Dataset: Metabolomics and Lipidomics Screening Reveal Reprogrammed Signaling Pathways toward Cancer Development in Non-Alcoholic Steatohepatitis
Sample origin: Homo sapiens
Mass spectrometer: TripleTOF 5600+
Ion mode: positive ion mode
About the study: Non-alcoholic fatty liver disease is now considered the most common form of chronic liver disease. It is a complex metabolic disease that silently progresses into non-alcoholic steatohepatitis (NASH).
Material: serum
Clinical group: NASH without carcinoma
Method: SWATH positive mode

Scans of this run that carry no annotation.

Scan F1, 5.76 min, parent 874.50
241.9968[100]
361.0015[38]
554.5332[32]
622.9006[67]
674.2136[26]
686.0187[26]
709.9783[27]
786.4100[38]
850.9807[59]
851.4457[88]
853.6023[29]
855.1420[39]
858.3165[39]
858.4075[39]
859.6285[79]
860.3781[49]
861.8948[39]
868.8991[49]

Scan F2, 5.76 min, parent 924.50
112.8941[40]
226.0251[23]
241.9994[100]
404.0498[20]
740.9961[22]
844.8735[24]
864.2928[24]
906.2474[31]
907.2867[30]
908.2751[55]
908.8727[28]
910.2390[37]
914.8228[24]
915.2671[24]
917.0709[25]
919.8871[25]
921.9681[40]
922.0106[68]

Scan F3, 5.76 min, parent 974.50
112.8926[42]
114.8930[23]
241.9967[62]
296.0578[31]
360.9880[27]
897.4787[43]
951.4286[44]
954.4366[55]
954.8118[55]
955.2526[33]
955.3268[78]
955.7896[55]
957.7246[33]
959.8892[100]
966.2307[33]
968.1587[45]
968.6905[33]
972.4918[34]

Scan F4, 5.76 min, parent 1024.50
219.0231[21]
226.0255[22]
241.9985[100]
296.0699[36]
812.0563[23]
840.2824[24]
932.9281[25]
963.2173[26]
1001.1670[52]
1002.1548[26]
1002.4319[26]
1002.5482[33]
1003.3220[52]
1004.5724[33]
1015.0312[20]
1015.4260[39]
1016.4307[26]
1021.3486[20]

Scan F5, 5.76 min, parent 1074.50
112.8947[100]
114.8916[38]
219.0236[58]
241.9967[55]
242.9953[18]
296.0555[20]
360.9854[22]
916.8828[47]
1056.4692[38]
1057.4656[51]
1061.4922[25]
1063.5822[51]
1068.7466[25]
1069.3792[70]
1069.4807[38]
1071.2180[38]
1072.1656[77]
1072.7761[51]

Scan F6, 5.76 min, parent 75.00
53.0019[18]
53.0396[8]
55.0535[10]
56.0471[5]
58.0306[3]
59.0485[100]
60.0446[12]
60.0787[2]
60.9867[2]
61.0349[13]
65.0384[5]
69.0446[14]
70.0645[5]
71.0652[3]
72.0812[4]
73.0638[3]

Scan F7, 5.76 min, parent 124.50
51.0241[24]
53.0396[10]
55.0552[9]
58.0665[43]
59.0500[28]
59.0732[14]
65.0397[24]
70.0664[13]
72.0811[11]
77.0391[64]
79.0548[13]
91.0551[38]
93.0658[17]
103.0549[79]
104.0590[14]
118.0860[92]
120.0808[100]
121.0853[25]

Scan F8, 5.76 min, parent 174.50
70.0660[8]
77.0395[8]
79.0550[5]
86.0964[5]
91.0549[6]
93.0706[5]
103.0554[26]
104.0571[3]
105.0704[3]
107.0504[3]
118.0647[3]
120.0810[100]
121.0842[17]
127.1238[5]
131.0503[4]
133.0645[4]
160.0764[3]
166.0868[12]

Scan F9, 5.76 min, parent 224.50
88.0386[24]
120.0795[33]
133.0911[27]
136.0612[57]
145.0982[31]
147.0470[25]
149.0218[90]
159.0639[27]
166.0820[27]
195.1214[47]
203.0535[45]
205.1033[29]
205.1572[100]
206.1600[30]
210.0520[38]
217.1017[81]
219.1704[28]
220.1776[28]

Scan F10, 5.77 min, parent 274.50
104.1052[10]
121.0295[3]
124.9997[5]
127.0377[4]
136.0598[4]
145.0494[4]
149.0239[100]
150.0266[11]
150.0765[4]
166.0883[3]
192.1039[4]
205.0858[11]
210.0472[4]
221.0202[4]
226.0218[3]
258.1115[20]
263.1076[7]
270.2805[3]

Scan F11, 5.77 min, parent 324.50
84.0819[12]
120.0817[38]
121.0854[8]
130.0870[33]
132.0805[9]
147.1152[19]
156.1061[8]
160.0770[9]
166.0872[51]
180.0887[10]
264.1273[9]
284.1990[11]
292.1190[14]
302.2093[100]
303.2118[25]
306.1826[8]
310.1303[58]
311.1265[9]

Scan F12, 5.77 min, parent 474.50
147.0635[16]
221.0811[39]
226.0234[28]
281.0494[18]
295.1006[31]
341.0153[82]
342.0116[31]
343.0088[22]
344.0133[16]
369.1169[33]
429.0856[86]
430.0895[40]
431.0797[33]
445.1177[100]
446.1158[37]
447.1119[26]
459.1717[15]
462.1439[19]
